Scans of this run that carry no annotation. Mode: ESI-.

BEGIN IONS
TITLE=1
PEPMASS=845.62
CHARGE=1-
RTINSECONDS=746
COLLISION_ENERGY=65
168.04 100
169.04 4
END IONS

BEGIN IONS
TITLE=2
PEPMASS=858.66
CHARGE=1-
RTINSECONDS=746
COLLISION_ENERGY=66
122.98 2
168.04 100
169.01 2
169.04 9
241.01 3
279.22 6
283.26 5
END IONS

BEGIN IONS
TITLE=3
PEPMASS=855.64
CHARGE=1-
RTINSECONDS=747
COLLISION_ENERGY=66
168.04 100
169.04 3
END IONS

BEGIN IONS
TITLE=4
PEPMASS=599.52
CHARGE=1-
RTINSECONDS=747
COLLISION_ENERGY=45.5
125.02 52
150.06 61
170.91 100
172.05 63
181.00 54
182.98 65
202.95 68
214.97 53
221.11 72
236.98 51
249.01 64
254.76 50
266.99 50
275.99 62
283.01 62
285.00 96
304.98 56
309.00 80
312.98 50
327.23 60
365.97 79
366.99 63
385.98 91
394.98 54
400.99 63
403.94 79
416.97 56
526.95 51
END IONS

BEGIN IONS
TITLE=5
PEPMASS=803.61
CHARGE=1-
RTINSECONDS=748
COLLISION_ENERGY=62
168.04 100
169.04 7
255.20 3
255.23 17
256.23 3
279.20 3
279.23 8
280.21 2
280.23 6
281.24 12
282.22 2
284.26 2
512.97 2
743.60 5
END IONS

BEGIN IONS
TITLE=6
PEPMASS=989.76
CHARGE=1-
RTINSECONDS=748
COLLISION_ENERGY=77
112.97 5
114.06 5
127.06 4
152.99 17
153.99 10
182.99 4
259.23 6
265.25 8
267.26 22
268.23 5
268.26 4
277.22 5
279.22 100
280.19 5
280.23 30
281.24 38
282.25 14
303.23 38
304.23 15
305.24 17
306.23 6
307.26 5
309.27 7
331.24 10
331.26 9
332.24 4
332.26 7
467.99 5
END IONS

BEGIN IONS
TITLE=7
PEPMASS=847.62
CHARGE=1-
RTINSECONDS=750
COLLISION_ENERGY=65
168.04 100
169.04 4
END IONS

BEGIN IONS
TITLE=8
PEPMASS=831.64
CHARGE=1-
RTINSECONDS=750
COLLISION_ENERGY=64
168.04 100
169.04 5
255.22 2
279.22 2
281.24 2
END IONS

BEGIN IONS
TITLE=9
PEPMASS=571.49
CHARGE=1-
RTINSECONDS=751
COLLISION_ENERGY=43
129.05 72
180.97 51
209.90 56
267.00 100
279.22 53
285.26 50
290.99 66
295.21 79
305.01 53
317.00 57
326.99 54
329.24 54
330.94 57
341.98 64
352.97 70
365.28 80
365.95 62
368.98 58
379.00 80
404.99 67
405.30 55
408.97 68
421.14 50
426.98 77
432.98 75
445.94 58
462.93 59
462.97 61
END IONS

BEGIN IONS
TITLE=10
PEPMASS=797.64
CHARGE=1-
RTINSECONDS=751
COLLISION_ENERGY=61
168.04 100
169.04 5
281.24 3
283.26 2
END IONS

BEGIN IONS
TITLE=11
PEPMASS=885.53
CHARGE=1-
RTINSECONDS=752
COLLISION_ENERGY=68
102.95 28
134.97 6
152.99 39
162.99 6
164.97 5
168.04 13
222.98 8
223.00 17
241.00 63
242.00 7
259.01 10
259.21 6
259.22 6
279.22 11
280.23 5
283.26 100
284.21 5
284.26 29
303.22 32
304.23 14
305.20 8
305.24 23
306.23 5
314.98 5
315.04 5
324.05 5
402.98 5
581.26 5
END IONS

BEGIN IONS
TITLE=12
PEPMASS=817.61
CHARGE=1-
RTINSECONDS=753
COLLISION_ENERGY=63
168.04 100
255.23 3
279.22 7
283.26 3
END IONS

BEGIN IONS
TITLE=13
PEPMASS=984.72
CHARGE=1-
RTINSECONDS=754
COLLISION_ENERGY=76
104.94 5
126.88 5
128.87 4
130.95 6
130.96 5
152.99 25
154.00 4
157.97 4
172.98 5
177.16 6
205.17 6
205.19 7
239.23 24
255.19 5
255.22 8
259.23 22
265.25 10
279.22 21
281.24 13
303.22 100
304.23 15
305.24 8
329.17 5
329.24 15
331.25 9
375.22 7
378.23 5
393.22 5
END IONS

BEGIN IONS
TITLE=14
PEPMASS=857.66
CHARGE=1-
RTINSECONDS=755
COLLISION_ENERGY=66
168.04 100
169.04 3
END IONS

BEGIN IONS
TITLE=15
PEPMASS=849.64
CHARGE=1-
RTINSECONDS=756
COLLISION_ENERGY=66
168.04 100
169.04 9
END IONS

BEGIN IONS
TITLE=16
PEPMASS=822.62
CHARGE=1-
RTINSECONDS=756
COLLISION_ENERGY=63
168.04 100
169.04 8
170.04 2
279.23 3
281.24 3
END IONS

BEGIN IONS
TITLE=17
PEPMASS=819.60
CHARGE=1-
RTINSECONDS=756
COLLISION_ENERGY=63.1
168.04 100
169.04 2
279.22 3
283.26 2
771.62 2
END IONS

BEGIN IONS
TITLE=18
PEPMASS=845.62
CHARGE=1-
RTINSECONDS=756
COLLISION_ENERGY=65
168.04 100
169.04 3
END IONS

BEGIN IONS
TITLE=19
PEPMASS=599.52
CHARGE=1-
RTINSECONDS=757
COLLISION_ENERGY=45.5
104.95 46
149.09 31
158.97 29
159.98 35
173.32 38
185.00 36
188.08 36
206.98 32
237.01 39
261.98 100
303.98 30
325.93 48
326.99 40
327.17 37
328.98 33
337.95 36
340.94 34
345.01 36
362.99 29
375.99 40
377.00 49
395.98 43
402.95 28
430.98 28
432.96 29
442.99 54
460.91 46
500.96 30
END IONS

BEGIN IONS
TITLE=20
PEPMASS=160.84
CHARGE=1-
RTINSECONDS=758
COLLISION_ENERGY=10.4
103.33 10
108.00 6
113.02 5
116.03 21
118.01 5
118.02 12
118.91 5
121.00 22
160.81 19
160.84 100
160.90 2
160.93 14
161.00 11
END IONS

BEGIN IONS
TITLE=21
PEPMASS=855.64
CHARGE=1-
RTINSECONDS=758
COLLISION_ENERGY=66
168.04 100
169.04 3
END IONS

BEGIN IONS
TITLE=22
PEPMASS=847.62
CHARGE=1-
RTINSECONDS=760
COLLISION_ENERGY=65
168.04 100
169.04 4
END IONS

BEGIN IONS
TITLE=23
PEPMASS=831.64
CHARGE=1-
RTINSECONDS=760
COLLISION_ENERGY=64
168.04 100
169.04 2
END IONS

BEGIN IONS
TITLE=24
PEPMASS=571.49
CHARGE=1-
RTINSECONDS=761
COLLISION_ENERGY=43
102.99 59
154.98 66
157.08 53
166.99 61
180.98 50
192.93 51
228.99 63
244.96 54
246.99 75
279.01 50
303.98 60
308.99 67
319.98 48
323.03 48
324.99 46
342.97 68
346.99 57
348.96 54
359.99 77
364.93 65
366.98 47
369.98 47
394.97 100
406.98 69
432.96 50
436.36 78
443.05 55
555.42 81
END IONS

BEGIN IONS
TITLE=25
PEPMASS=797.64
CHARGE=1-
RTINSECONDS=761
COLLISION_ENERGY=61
168.04 100
169.04 6
255.22 3
END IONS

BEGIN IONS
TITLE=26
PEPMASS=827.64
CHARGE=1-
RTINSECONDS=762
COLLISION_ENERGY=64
168.04 100
255.22 4
279.22 10
280.23 2
281.24 3
283.25 3
305.24 3
771.62 3
END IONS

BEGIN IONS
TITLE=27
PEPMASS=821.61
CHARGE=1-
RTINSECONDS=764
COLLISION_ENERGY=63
168.04 100
169.04 4
281.24 3
771.63 2
END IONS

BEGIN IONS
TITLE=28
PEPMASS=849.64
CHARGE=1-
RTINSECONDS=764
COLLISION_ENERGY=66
168.04 100
169.04 5
170.04 3
END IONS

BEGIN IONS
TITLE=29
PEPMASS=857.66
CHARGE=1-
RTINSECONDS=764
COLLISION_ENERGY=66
122.98 3
168.04 100
169.04 4
END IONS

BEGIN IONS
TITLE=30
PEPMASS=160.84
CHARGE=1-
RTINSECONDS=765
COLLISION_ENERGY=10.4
118.03 7
119.08 7
133.02 47
143.85 21
160.83 100
161.04 13
END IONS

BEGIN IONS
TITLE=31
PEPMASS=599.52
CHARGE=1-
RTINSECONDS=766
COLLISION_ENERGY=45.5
128.98 75
146.04 91
182.98 81
204.98 63
210.97 81
223.02 55
226.98 49
244.96 50
262.95 49
284.98 57
291.04 61
333.99 72
350.01 54
354.98 48
356.96 61
358.92 88
358.99 49
366.97 94
371.93 48
376.93 83
376.98 100
380.00 86
390.93 65
396.01 48
415.01 52
432.94 47
471.88 49
471.97 53
END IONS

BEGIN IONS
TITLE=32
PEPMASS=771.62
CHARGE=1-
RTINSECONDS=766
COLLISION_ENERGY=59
109.06 3
123.00 2
127.07 3
140.01 3
168.04 100
169.02 2
169.04 11
178.29 5
217.56 3
255.22 2
267.22 2
279.22 2
281.24 2
284.25 3
305.98 2
355.95 2
364.98 2
424.98 2
438.96 5
445.98 2
470.98 2
491.23 2
500.89 2
554.93 2
555.98 2
771.61 2
END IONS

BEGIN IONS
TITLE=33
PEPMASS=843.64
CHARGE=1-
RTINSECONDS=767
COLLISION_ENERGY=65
168.04 100
END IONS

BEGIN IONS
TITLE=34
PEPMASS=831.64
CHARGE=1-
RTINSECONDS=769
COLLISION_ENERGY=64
168.04 100
169.04 6
279.23 4
771.59 2
785.64 2
END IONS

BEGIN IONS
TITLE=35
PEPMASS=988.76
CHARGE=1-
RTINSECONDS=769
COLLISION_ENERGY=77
134.98 8
144.85 6
146.86 7
152.97 9
152.99 22
180.98 7
204.98 8
205.19 11
228.98 6
239.23 6
259.23 13
265.23 7
267.26 23
279.23 100
280.21 11
280.23 10
281.23 26
282.24 8
303.22 52
304.20 12
304.23 30
305.24 39
331.26 24
332.26 9
335.00 6
378.19 6
403.24 11
403.26 7
END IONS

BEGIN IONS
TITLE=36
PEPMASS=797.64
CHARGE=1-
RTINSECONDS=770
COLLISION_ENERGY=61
168.04 100
169.04 3
END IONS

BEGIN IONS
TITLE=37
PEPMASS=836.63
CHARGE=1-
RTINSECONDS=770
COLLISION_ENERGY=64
168.04 100
169.04 10
170.04 2
303.22 2
END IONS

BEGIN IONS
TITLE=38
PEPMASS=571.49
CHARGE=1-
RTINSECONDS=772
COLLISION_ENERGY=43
112.93 90
126.99 70
142.98 76
156.98 100
178.99 82
189.00 78
248.97 51
271.00 75
297.23 73
328.96 76
347.96 61
349.99 96
351.97 52
368.99 96
373.97 54
375.91 88
377.98 76
378.97 63
388.97 73
397.97 77
414.00 60
416.99 54
429.98 57
432.97 52
445.99 60
514.96 53
514.99 54
552.89 61
END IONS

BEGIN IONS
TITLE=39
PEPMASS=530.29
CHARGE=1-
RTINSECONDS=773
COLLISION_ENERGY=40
168.01 2
168.04 3
224.06 12
242.07 2
255.23 100
256.23 30
257.23 2
END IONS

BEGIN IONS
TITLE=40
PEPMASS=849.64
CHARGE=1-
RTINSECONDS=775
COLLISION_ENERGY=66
168.04 100
169.04 8
END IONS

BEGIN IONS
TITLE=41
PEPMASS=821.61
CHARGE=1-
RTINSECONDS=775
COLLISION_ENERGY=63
168.04 100
169.04 4
279.23 4
281.24 2
END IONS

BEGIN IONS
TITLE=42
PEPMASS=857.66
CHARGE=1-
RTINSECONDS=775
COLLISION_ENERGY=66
168.04 100
169.04 3
END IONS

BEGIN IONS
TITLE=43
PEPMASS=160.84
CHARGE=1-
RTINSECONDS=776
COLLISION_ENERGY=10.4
114.99 22
115.01 5
118.02 47
142.99 6
143.86 9
148.49 5
160.84 100
END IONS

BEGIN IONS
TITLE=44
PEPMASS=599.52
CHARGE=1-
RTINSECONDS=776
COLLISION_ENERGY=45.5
104.95 67
104.99 68
138.91 56
204.96 49
222.12 87
224.06 62
228.99 51
232.93 48
237.01 49
278.94 85
288.99 49
292.98 56
318.93 68
319.01 100
326.97 72
334.97 69
336.98 48
338.99 56
347.99 53
351.00 50
366.94 48
387.32 83
397.96 55
408.96 53
414.98 50
432.98 49
447.00 52
514.85 55
END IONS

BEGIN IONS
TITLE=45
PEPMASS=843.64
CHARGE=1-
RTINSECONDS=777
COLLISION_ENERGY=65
168.04 100
169.04 2
283.26 3
END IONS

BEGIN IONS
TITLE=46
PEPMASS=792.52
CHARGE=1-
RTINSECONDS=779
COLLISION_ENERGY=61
168.04 62
169.04 7
201.99 3
224.06 9
255.22 57
256.23 12
265.48 2
279.22 100
280.23 19
281.24 31
282.24 4
305.23 2
306.98 2
END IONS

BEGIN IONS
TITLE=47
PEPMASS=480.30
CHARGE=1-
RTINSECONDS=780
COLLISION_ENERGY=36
124.98 4
137.00 3
168.04 6
180.99 5
221.98 3
224.06 9
255.23 100
256.19 4
256.23 22
258.97 4
276.99 4
278.98 5
283.25 6
287.00 4
290.97 6
292.99 5
296.99 7
306.97 3
326.95 4
327.00 5
328.97 3
330.17 3
334.98 3
356.95 3
363.00 4
400.98 9
402.93 3
402.97 7
END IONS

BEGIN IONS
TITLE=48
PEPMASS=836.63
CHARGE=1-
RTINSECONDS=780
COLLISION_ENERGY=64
168.04 100
169.04 8
END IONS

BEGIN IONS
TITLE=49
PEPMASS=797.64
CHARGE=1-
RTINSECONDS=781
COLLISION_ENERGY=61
168.04 100
169.04 4
END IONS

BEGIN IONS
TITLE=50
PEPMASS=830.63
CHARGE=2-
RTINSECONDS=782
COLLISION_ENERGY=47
168.04 100
169.04 4
279.22 14
280.23 3
281.24 3
283.25 6
771.62 38
772.62 19
773.63 6
783.62 6
END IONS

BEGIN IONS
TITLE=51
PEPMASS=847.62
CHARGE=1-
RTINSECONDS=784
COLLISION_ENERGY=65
168.04 100
169.04 4
END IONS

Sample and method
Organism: Homo sapiens
Acquired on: Agilent 6550 QTOF
Study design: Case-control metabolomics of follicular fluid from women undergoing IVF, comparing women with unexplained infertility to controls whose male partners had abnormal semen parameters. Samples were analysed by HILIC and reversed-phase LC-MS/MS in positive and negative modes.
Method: RPLC negative mode
Material: follicular fluid
Run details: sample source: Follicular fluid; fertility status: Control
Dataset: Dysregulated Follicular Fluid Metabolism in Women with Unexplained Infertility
